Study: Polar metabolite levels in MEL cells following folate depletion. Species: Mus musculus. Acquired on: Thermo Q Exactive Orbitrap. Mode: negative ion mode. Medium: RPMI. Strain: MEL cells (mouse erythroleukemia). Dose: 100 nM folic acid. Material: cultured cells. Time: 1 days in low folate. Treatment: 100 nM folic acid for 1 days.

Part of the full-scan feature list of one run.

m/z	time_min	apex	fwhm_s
116.072	9.15	1.1e5	18
372.972	9.15	1.0e5	9
396.085	9.15	9.7e4	11
359.121	9.15	9.3e4	11
171.140	9.15	9.0e4	16
199.171	9.15	8.4e4	16
102.028	9.15	7.9e4	16
475.058	9.15	7.1e4	9
95.014	9.15	6.9e4	18
348.030	9.15	6.6e4	11
326.189	9.15	5.4e4	11
164.057	9.15	5.2e4	9
282.066	9.15	4.7e4	9
90.972	9.19	3.3e5	20
409.045	9.19	2.6e5	11
318.078	9.19	2.2e5	20
152.981	9.19	1.6e5	16
692.118	9.19	1.6e5	9
390.037	9.19	1.6e5	11
256.237	9.19	1.3e5	23
355.053	9.19	1.2e5	18
125.900	9.19	1.1e5	16
406.045	9.19	1.1e5	11
398.059	9.19	1.1e5	18
153.017	9.19	1.0e5	16
191.011	9.19	9.8e4	9
379.017	9.19	8.4e4	9
390.983	9.19	8.3e4	11
353.074	9.19	8.1e4	16
408.048	9.19	7.1e4	9
307.081	9.19	4.4e4	9
698.084	9.23	5.1e5	9
347.027	9.23	5.0e5	23
233.031	9.23	2.1e5	16
576.033	9.23	2.0e5	11
684.089	9.23	1.9e5	9
203.021	9.23	1.8e5	9
98.025	9.23	1.0e5	20
339.201	9.23	9.7e4	23
95.980	9.27	3.8e5	23
307.035	9.27	3.1e5	11
73.570	9.27	2.9e5	11
121.030	9.27	2.6e5	20
73.569	9.27	2.2e5	11
325.126	9.27	2.1e5	7
194.991	9.27	1.6e5	16
116.983	9.27	1.6e5	25
74.994	9.27	1.1e5	20
333.047	9.27	1.0e5	9
390.050	9.30	3.4e5	16
96.978	9.30	3.2e5	20
146.059	9.30	2.2e5	7
519.097	9.40	8.1e4	14
501.218	9.40	5.5e4	29
515.233	9.51	4.5e4	29
505.081	9.55	3.8e4	16
506.055	9.66	4.1e4	11
98.967	9.76	5.1e5	14
110.025	9.83	4.2e5	99
83.014	9.83	2.9e5	20
322.079	9.87	4.8e5	11
95.980	9.87	4.6e5	11
344.050	9.87	4.1e5	9
427.127	9.87	3.3e5	9
175.073	9.87	2.1e5	9
507.079	9.89	3.0e4	11
103.060	9.91	4.7e5	9
112.988	9.91	4.0e5	9
167.036	9.91	3.7e5	11
202.004	9.91	3.6e5	11
351.094	9.91	3.4e5	11
95.962	9.91	3.2e5	9
146.105	9.95	3.7e5	7
331.047	9.95	2.0e5	9
123.902	9.98	4.5e5	76
558.067	9.98	3.9e5	11
278.003	9.98	3.2e5	18
175.075	9.98	2.0e5	11
343.092	9.98	1.7e5	11
517.142	10.00	2.6e4	18
112.988	10.02	5.4e5	7
334.127	10.02	3.8e5	9
215.005	10.02	3.3e5	14
135.945	10.02	3.1e5	127
437.021	10.02	2.9e5	14
349.028	10.02	1.7e5	11
330.045	10.06	5.0e5	7
76.970	10.06	3.8e5	18
88.041	10.06	3.7e5	23
272.055	10.06	3.1e5	11
114.020	10.06	2.2e5	14
200.026	10.06	2.0e5	16
228.997	10.06	2.0e5	14
246.064	10.06	1.4e5	11
142.051	10.06	1.2e5	14
154.013	10.10	4.3e5	14
308.063	10.10	2.9e5	11
347.040	10.10	1.9e5	7
98.025	10.10	1.2e5	127
129.056	10.10	1.1e5	148
226.997	10.10	9.6e4	30
78.959	10.14	3.2e5	21
447.992	10.14	2.7e5	14
116.036	10.14	1.9e5	55
103.999	10.14	1.6e5	134
290.968	10.14	1.2e5	9
80.965	10.14	8.4e4	27
501.218	10.14	6.0e4	21
300.050	10.17	4.6e5	16
466.004	10.17	3.6e5	16
119.035	10.17	3.4e5	48
211.002	10.17	3.3e5	23
281.249	10.17	1.5e5	172
116.072	10.17	1.3e5	51
259.023	10.17	1.3e5	9
489.078	10.17	1.1e5	16
392.053	10.21	2.9e5	41
125.047	10.21	2.8e5	14
121.030	10.21	2.2e5	297
256.024	10.21	1.8e5	11
130.015	10.21	1.6e5	14
76.970	10.25	4.7e5	118
73.030	10.25	1.8e5	30
74.994	10.25	1.3e5	44
253.218	10.25	1.1e5	102
230.983	10.25	1.1e5	11
804.093	10.25	1.0e5	16
177.041	10.25	7.3e4	44
166.055	10.29	2.6e5	376
243.099	10.29	2.0e5	14
323.030	10.29	1.9e5	14
387.069	10.29	1.4e5	41
201.017	10.29	1.2e5	9
322.045	10.29	1.0e5	11
265.148	10.29	9.0e4	39
111.020	10.29	8.3e4	14
143.035	10.29	5.4e4	14
113.036	10.29	4.8e4	16
515.233	10.29	3.4e4	25
628.061	10.33	4.2e5	14
164.057	10.33	2.1e5	21
311.170	10.33	1.8e5	321
120.030	10.33	1.6e5	9
212.076	10.33	1.3e5	536
331.049	10.33	1.3e5	14
166.023	10.33	7.5e4	23
171.103	10.33	7.4e4	74
507.055	10.33	6.9e4	9
112.041	10.33	6.6e4	11
125.025	10.33	5.7e4	9
163.062	10.33	4.6e4	9
246.969	10.36	2.4e5	14
377.014	10.36	2.1e5	11
191.011	10.36	1.3e5	11
423.001	10.36	1.3e5	11
254.698	10.36	1.3e5	11
125.900	10.36	1.3e5	16
367.007	10.36	1.2e5	11
168.013	10.36	8.9e4	30
232.925	10.36	8.6e4	11
297.154	10.36	6.5e4	35
208.019	10.36	6.2e4	14
202.073	10.36	6.1e4	11
131.072	10.36	4.0e4	9
116.960	10.40	2.3e5	255
144.976	10.40	2.0e5	429
190.973	10.40	1.2e5	11
260.089	10.40	1.2e5	14
203.068	10.40	1.1e5	14
866.132	10.40	1.0e5	9
289.021	10.40	9.6e4	18
377.044	10.40	8.7e4	23
294.030	10.40	7.3e4	18
127.898	10.40	7.1e4	41
453.016	10.40	5.9e4	11
140.966	10.40	5.1e4	11
157.051	10.40	4.6e4	11
410.565	10.44	2.0e5	11
382.552	10.44	1.7e5	14
171.007	10.44	1.7e5	9
471.027	10.44	1.6e5	30
432.560	10.44	1.3e5	14
363.099	10.44	1.0e5	11
171.042	10.44	1.0e5	16
389.035	10.44	9.0e4	16
157.087	10.44	7.1e4	32
154.948	10.44	7.0e4	39
169.099	10.44	5.8e4	30
120.973	10.44	4.5e4	9
511.964	10.46	1.8e5	14
191.029	10.48	2.1e5	21
157.124	10.48	2.0e5	470
489.995	10.48	1.7e5	18
147.036	10.48	1.1e5	16
295.071	10.48	1.0e5	14
255.478	10.48	7.5e4	14
132.868	10.48	6.3e4	21
129.092	10.48	4.8e4	28
513.962	10.48	3.5e4	14
152.981	10.52	5.2e5	23
229.083	10.52	2.6e5	14
172.026	10.52	5.8e4	9
220.179	10.52	5.2e4	14
190.949	10.52	5.0e4	21
146.983	10.52	2.9e4	9
130.999	10.56	2.1e5	25
191.028	10.56	1.6e5	18
160.950	10.56	8.8e4	44
243.024	10.56	7.3e4	14
231.000	10.56	6.3e4	14
100.012	10.56	5.7e4	32
192.973	10.56	5.4e4	9
189.004	10.56	4.8e4	16
512.966	10.56	3.8e4	16
95.980	10.59	4.4e5	120
96.978	10.59	2.6e5	167
321.047	10.59	2.6e5	16
294.994	10.59	2.5e5	32
140.012	10.59	1.7e5	12
305.052	10.59	1.4e5	41
423.041	10.59	1.4e5	14
208.047	10.59	1.2e5	23
256.237	10.59	1.1e5	193
125.900	10.59	1.1e5	18
372.972	10.59	1.1e5	21
173.017	10.59	1.0e5	9
172.971	10.59	9.3e4	30
343.029	10.59	9.0e4	12
487.022	10.59	9.0e4	16
380.048	10.59	8.7e4	23
420.073	10.59	8.7e4	14
246.978	10.59	8.1e4	16
293.998	10.59	7.2e4	21
441.051	10.59	6.5e4	14
425.005	10.59	6.4e4	16
127.040	10.59	5.9e4	14
250.987	10.59	5.7e4	9
405.045	10.59	5.6e4	12
393.038	10.59	5.1e4	16
72.970	10.59	5.0e4	37
131.072	10.59	4.5e4	9
341.074	10.59	4.0e4	18
139.052	10.59	4.0e4	12
407.099	10.63	4.1e5	18
75.009	10.63	3.3e5	120
142.999	10.63	2.9e5	25
163.025	10.63	2.7e5	28
219.176	10.63	2.3e5	537
135.971	10.63	2.0e5	57
213.002	10.63	1.7e5	21
337.042	10.63	1.6e5	21
390.983	10.63	1.6e5	21
405.030	10.63	1.2e5	16
191.013	10.63	1.2e5	9
129.025	10.63	9.8e4	18
122.968	10.63	9.3e4	44
199.171	10.63	9.1e4	35
228.028	10.63	9.1e4	18
129.014	10.63	9.0e4	9
421.040	10.63	8.8e4	21
293.013	10.63	8.7e4	18
217.017	10.63	8.4e4	23
91.022	10.63	7.8e4	23
115.077	10.63	7.8e4	25
203.046	10.63	7.7e4	16
411.049	10.63	7.6e4	14
353.037	10.63	7.5e4	14
233.078	10.63	7.1e4	25
144.031	10.63	7.0e4	25
101.061	10.63	6.7e4	30
143.035	10.63	4.8e4	16
471.010	10.63	3.7e4	9
138.981	10.63	3.2e4	9
82.030	10.63	2.6e4	12
312.061	10.67	4.2e5	16
419.069	10.67	3.6e5	21
184.048	10.67	9.6e4	16
88.012	10.67	7.7e4	30
335.027	10.67	6.7e4	21
139.026	10.67	5.9e4	14
126.020	10.67	5.6e4	12
120.972	10.67	4.7e4	14
86.025	10.67	4.7e4	12
112.936	10.67	3.3e4	9
157.051	10.67	3.0e4	14
390.038	10.71	5.4e5	37
408.048	10.71	4.9e5	25
384.083	10.71	2.7e5	16
313.005	10.71	1.4e5	37
201.052	10.71	1.4e5	12
322.045	10.71	9.1e4	12
294.180	10.71	8.7e4	127
336.063	10.71	8.6e4	12
200.021	10.71	8.6e4	28
440.073	10.71	8.2e4	28
310.980	10.71	7.9e4	9
114.020	10.71	6.3e4	18
140.036	10.71	4.7e4	21
406.033	10.75	2.3e5	14
451.051	10.75	2.1e5	14
426.058	10.75	1.9e5	12
219.063	10.75	1.7e5	16
424.043	10.75	1.6e5	16
330.954	10.75	1.3e5	9
190.973	10.75	9.9e4	18
469.062	10.75	8.3e4	12
205.000	10.75	6.8e4	12
294.985	10.75	5.7e4	12
188.021	10.75	5.7e4	23
252.925	10.75	5.2e4	9
125.036	10.75	4.7e4	23
307.008	10.79	4.1e5	14
502.953	10.79	2.2e5	12
273.002	10.79	2.1e5	14
250.973	10.79	1.9e5	14
136.962	10.79	1.4e5	14
136.950	10.79	1.4e5	25
435.056	10.79	1.3e5	16
96.967	10.79	1.2e5	14
476.960	10.79	1.1e5	9
180.952	10.79	1.1e5	16
366.975	10.79	9.8e4	9
519.053	10.79	9.4e4	10
404.056	10.79	9.4e4	14
336.888	10.79	7.1e4	9
118.999	10.79	5.3e4	30
156.067	10.79	4.6e4	12
154.088	10.79	3.7e4	12
164.036	10.79	3.2e4	9
501.218	10.79	2.8e4	7
512.824	10.81	3.7e4	7
361.019	10.83	5.3e5	14
174.947	10.83	4.5e5	18
480.983	10.83	3.4e5	16
216.929	10.83	3.4e5	14
118.952	10.83	2.8e5	18
314.906	10.83	2.7e5	14
292.924	10.83	2.4e5	9
254.698	10.83	2.1e5	16
412.884	10.83	1.8e5	9
98.974	10.83	1.7e5	16
254.914	10.83	1.7e5	16
227.202	10.83	1.3e5	215
382.552	10.83	1.3e5	16
378.983	10.83	1.1e5	12
246.074	10.83	8.2e4	12
852.116	10.83	7.8e4	16
355.043	10.83	6.7e4	12
270.987	10.83	6.6e4	9
401.017	10.83	6.0e4	14
113.036	10.83	5.4e4	21
134.926	10.83	3.6e4	9
332.032	10.86	4.4e5	12
132.973	10.86	2.5e5	16
345.024	10.86	2.4e5	14
403.557	10.86	2.3e5	14
377.014	10.86	2.0e5	12
379.030	10.86	1.8e5	14
423.024	10.86	1.7e5	16
72.993	10.86	1.4e5	18
386.018	10.86	1.3e5	12
125.900	10.86	1.1e5	12
266.968	10.86	1.1e5	12
221.061	10.86	9.7e4	14
325.042	10.86	9.3e4	23
143.072	10.86	6.6e4	21
475.032	10.86	4.0e4	12
387.011	10.90	5.1e5	14
316.037	10.90	5.1e5	16
348.027	10.90	3.0e5	14
350.042	10.90	2.8e5	12
230.992	10.90	2.4e5	12
154.997	10.90	2.3e5	12
303.013	10.90	2.1e5	12
252.974	10.90	1.8e5	9
323.063	10.90	1.3e5	21
371.540	10.90	1.2e5	9
159.011	10.90	1.0e5	12
177.005	10.90	8.4e4	21
629.139	10.90	5.2e4	14
308.993	10.94	4.8e5	12
133.021	10.94	3.6e5	12
133.056	10.94	2.8e5	14
386.971	10.94	2.3e5	9
133.065	10.94	1.7e5	14
199.002	10.94	1.1e5	12
119.017	10.94	9.9e4	12
408.994	10.94	9.4e4	9
277.034	10.94	7.6e4	14
348.039	10.94	7.0e4	9
158.083	10.94	6.9e4	28
109.041	10.94	5.1e4	35
87.009	10.98	4.2e5	79
161.046	10.98	2.5e5	18
316.955	10.98	1.7e5	14
442.088	10.98	1.6e5	41
100.041	10.98	1.1e5	488
133.026	10.98	1.0e5	14
549.064	10.98	9.5e4	16
579.076	10.98	9.0e4	9
